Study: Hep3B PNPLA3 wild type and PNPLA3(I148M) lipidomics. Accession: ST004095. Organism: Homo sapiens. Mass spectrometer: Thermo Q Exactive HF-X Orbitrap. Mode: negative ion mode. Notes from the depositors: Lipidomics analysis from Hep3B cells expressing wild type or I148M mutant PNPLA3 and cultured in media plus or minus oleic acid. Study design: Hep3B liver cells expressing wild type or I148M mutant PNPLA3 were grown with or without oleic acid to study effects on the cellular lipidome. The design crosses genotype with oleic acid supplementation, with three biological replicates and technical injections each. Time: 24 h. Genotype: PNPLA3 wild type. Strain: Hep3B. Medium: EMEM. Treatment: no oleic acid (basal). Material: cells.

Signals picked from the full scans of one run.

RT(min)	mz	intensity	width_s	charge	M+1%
16.98	667.5145	3.5e4	16	-	-
17.00	520.9098	1.4e5	47	-	-
17.03	861.5931	4.5e4	13	-	-
17.03	249.0328	4.3e4	57	-	-
17.03	1044.8566	4.3e4	20	-	-
17.05	812.5842	4.2e4	18	-	-
17.05	248.9450	4.1e4	9	-	-
17.05	297.0590	3.9e4	170	-	-
17.05	1075.8845	3.8e4	7	-	-
17.06	992.6628	2.4e5	5	1	71
17.06	970.6665	1.5e5	5	1	48
17.06	942.7250	7.4e4	4	1	55
17.06	942.6189	5.1e4	5	-	-
17.06	986.6463	4.6e4	4	-	-
17.08	214.4468	1.1e5	13	-	-
17.08	781.6078	1.1e5	26	-	-
17.08	771.6391	8.6e4	7	-	-
17.08	1060.6503	8.5e4	4	1	73
17.08	940.6486	6.8e4	5	-	-
17.08	315.2538	4.7e4	15	-	-
17.08	229.9055	4.1e4	26	-	-
17.08	248.8898	4.0e4	25	-	-
17.08	840.6208	4.0e4	17	-	-
17.08	643.4597	3.8e4	7	-	-
17.09	1411.9017	1.3e5	5	1	60
17.09	407.1686	7.5e4	10	-	-
17.09	206.9419	7.2e4	13	-	-
17.09	778.6097	5.3e4	5	-	-
17.09	227.9815	4.4e4	41	-	-
17.09	531.4078	4.0e4	13	-	-
17.09	723.4974	3.8e4	28	-	-
17.11	766.6183	1.9e5	6	1	64
17.11	698.6303	1.4e5	5	1	44
17.11	214.4427	1.2e5	5	-	-
17.11	1331.2142	6.5e4	4	-	-
17.11	242.1759	5.8e4	23	-	-
17.11	920.6756	4.9e4	18	-	-
17.11	367.9063	4.6e4	37	-	-
17.11	658.4771	4.1e4	22	-	-
17.11	773.6425	3.5e4	24	-	-
